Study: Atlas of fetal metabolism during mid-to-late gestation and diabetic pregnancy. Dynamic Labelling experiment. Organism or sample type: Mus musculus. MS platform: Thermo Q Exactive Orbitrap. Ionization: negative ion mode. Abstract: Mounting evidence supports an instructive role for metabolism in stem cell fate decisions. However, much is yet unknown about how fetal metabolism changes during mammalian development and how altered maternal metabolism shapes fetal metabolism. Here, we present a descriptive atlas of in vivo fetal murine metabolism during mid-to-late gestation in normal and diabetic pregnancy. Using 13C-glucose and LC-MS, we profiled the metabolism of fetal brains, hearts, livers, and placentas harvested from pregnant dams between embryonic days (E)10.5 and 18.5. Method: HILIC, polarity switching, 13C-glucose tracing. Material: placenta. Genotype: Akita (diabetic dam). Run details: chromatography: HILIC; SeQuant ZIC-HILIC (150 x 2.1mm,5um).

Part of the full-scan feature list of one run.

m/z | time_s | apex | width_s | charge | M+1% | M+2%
782.1402 | 520 | 2.7e4 | 17 | - | - | -
167.9428 | 520 | 2.1e4 | 78 | - | - | -
580.0761 | 520 | 2.0e4 | 14 | - | - | -
153.9964 | 520 | 1.6e4 | 20 | - | - | -
314.9640 | 523 | 1.4e5 | 14 | - | - | -
238.9091 | 523 | 7.7e4 | 37 | - | - | -
143.0445 | 523 | 5.9e4 | 17 | - | - | -
272.0876 | 523 | 4.5e4 | 31 | - | - | -
358.8675 | 523 | 3.8e4 | 27 | - | - | -
602.0589 | 523 | 2.8e4 | 14 | - | - | -
177.0324 | 523 | 2.7e4 | 14 | - | - | -
145.1218 | 523 | 1.8e4 | 924 | - | - | -
298.8757 | 523 | 1.5e4 | 38 | - | - | -
236.9866 | 526 | 1.9e5 | 17 | - | - | -
234.9123 | 526 | 1.7e5 | 31 | - | - | -
504.0817 | 526 | 1.6e5 | 17 | 1 | 18 | -
125.0227 | 526 | 1.2e5 | 17 | - | - | -
320.9955 | 526 | 9.9e4 | 17 | - | - | -
252.9231 | 526 | 8.2e4 | 44 | - | - | -
285.0177 | 526 | 8.0e4 | 14 | - | - | -
228.0475 | 526 | 7.7e4 | 13 | - | - | -
292.0417 | 526 | 7.4e4 | 17 | - | - | -
99.0072 | 526 | 7.4e4 | 17 | - | - | -
198.9994 | 526 | 7.2e4 | 20 | - | - | -
308.0974 | 526 | 6.8e4 | 14 | - | - | -
135.0227 | 526 | 5.5e4 | 20 | - | - | -
177.0389 | 526 | 5.3e4 | 13 | - | - | -
235.9902 | 526 | 5.2e4 | 17 | - | - | -
97.0279 | 526 | 4.7e4 | 24 | - | - | -
526.0630 | 526 | 4.6e4 | 14 | - | - | -
312.8898 | 526 | 4.4e4 | 38 | - | - | -
408.9899 | 526 | 4.3e4 | 14 | - | - | -
644.1780 | 526 | 3.6e4 | 24 | - | - | -
293.0452 | 526 | 3.2e4 | 14 | - | - | -
387.0085 | 526 | 3.1e4 | 14 | - | - | -
721.0943 | 526 | 2.9e4 | 20 | - | - | -
398.1285 | 526 | 2.6e4 | 37 | - | - | -
286.0120 | 526 | 2.5e4 | 75 | - | - | -
743.0762 | 526 | 2.0e4 | 17 | - | - | -
361.0055 | 530 | 2.0e5 | 13 | - | - | -
230.9954 | 530 | 1.7e5 | 17 | - | - | -
75.0072 | 530 | 1.2e5 | 41 | - | - | -
117.0177 | 530 | 1.1e5 | 20 | - | - | -
228.9952 | 530 | 8.7e4 | 27 | - | - | -
217.0284 | 530 | 8.4e4 | 13 | - | - | -
141.0176 | 530 | 7.3e4 | 17 | - | - | -
444.0892 | 530 | 6.9e4 | 13 | - | - | -
221.0108 | 530 | 6.1e4 | 17 | - | - | -
159.0283 | 530 | 5.7e4 | 17 | - | - | -
360.0090 | 530 | 5.2e4 | 24 | - | - | -
157.0102 | 530 | 5.0e4 | 24 | - | - | -
338.9871 | 530 | 4.2e4 | 17 | - | - | -
302.9850 | 530 | 3.6e4 | 13 | - | - | -
205.0509 | 530 | 3.1e4 | 13 | - | - | -
421.0736 | 530 | 2.9e4 | 20 | - | - | -
539.1363 | 530 | 2.7e4 | 17 | - | - | -
217.9877 | 530 | 2.6e4 | 20 | - | - | -
623.1184 | 530 | 2.4e4 | 20 | - | - | -
645.0997 | 530 | 2.2e4 | 17 | - | - | -
310.9872 | 530 | 2.1e4 | 14 | - | - | -
83.0123 | 530 | 2.1e4 | 44 | - | - | -
239.0023 | 530 | 2.0e4 | 17 | - | - | -
331.0705 | 530 | 2.0e4 | 45 | - | - | -
156.0109 | 530 | 1.5e4 | 65 | - | - | -
294.8790 | 530 | 1.5e4 | 34 | - | - | -
124.9898 | 530 | 1.2e4 | 41 | - | - | -
405.0996 | 533 | 2.0e5 | 24 | 1 | 17 | -
319.0422 | 533 | 1.8e5 | 27 | - | - | -
289.1142 | 533 | 1.7e5 | 17 | - | - | -
425.1280 | 533 | 1.6e5 | 24 | 1 | 19 | -
535.0345 | 533 | 1.6e5 | 24 | 1 | 15 | -
221.0652 | 533 | 1.4e5 | 27 | - | - | -
443.1387 | 533 | 9.5e4 | 27 | - | - | -
281.0866 | 533 | 6.6e4 | 27 | - | - | -
143.0334 | 533 | 6.4e4 | 27 | - | - | -
262.9927 | 533 | 6.3e4 | 20 | - | - | -
158.9424 | 533 | 5.5e4 | 89 | - | - | -
605.1907 | 533 | 5.5e4 | 58 | - | - | -
263.0760 | 533 | 4.4e4 | 24 | - | - | -
126.0016 | 533 | 4.1e4 | 24 | - | - | -
271.1037 | 533 | 3.9e4 | 14 | - | - | -
313.0335 | 533 | 2.1e4 | 31 | - | - | -
267.0140 | 533 | 2.0e4 | 17 | - | - | -
215.0546 | 533 | 1.8e4 | 41 | - | - | -
213.0765 | 533 | 1.5e4 | 141 | - | - | -
114.9566 | 533 | 1.5e4 | 920 | - | - | -
706.9854 | 537 | 1.3e5 | 17 | - | - | -
685.0035 | 537 | 1.3e5 | 17 | - | - | -
285.0292 | 537 | 7.4e4 | 14 | - | - | -
565.0908 | 537 | 6.1e4 | 17 | - | - | -
565.0817 | 537 | 5.2e4 | 14 | - | - | -
246.9669 | 537 | 4.8e4 | 14 | - | - | -
426.0627 | 537 | 4.1e4 | 14 | - | - | -
259.0115 | 537 | 2.7e4 | 24 | - | - | -
150.9786 | 537 | 2.3e4 | 14 | - | - | -
171.9989 | 537 | 2.1e4 | 38 | - | - | -
136.9898 | 537 | 1.8e4 | 106 | - | - | -
94.9822 | 537 | 1.7e4 | 38 | - | - | -
199.0054 | 537 | 1.6e4 | 103 | - | - | -
453.0185 | 540 | 2.0e5 | 17 | 1 | 11 | -
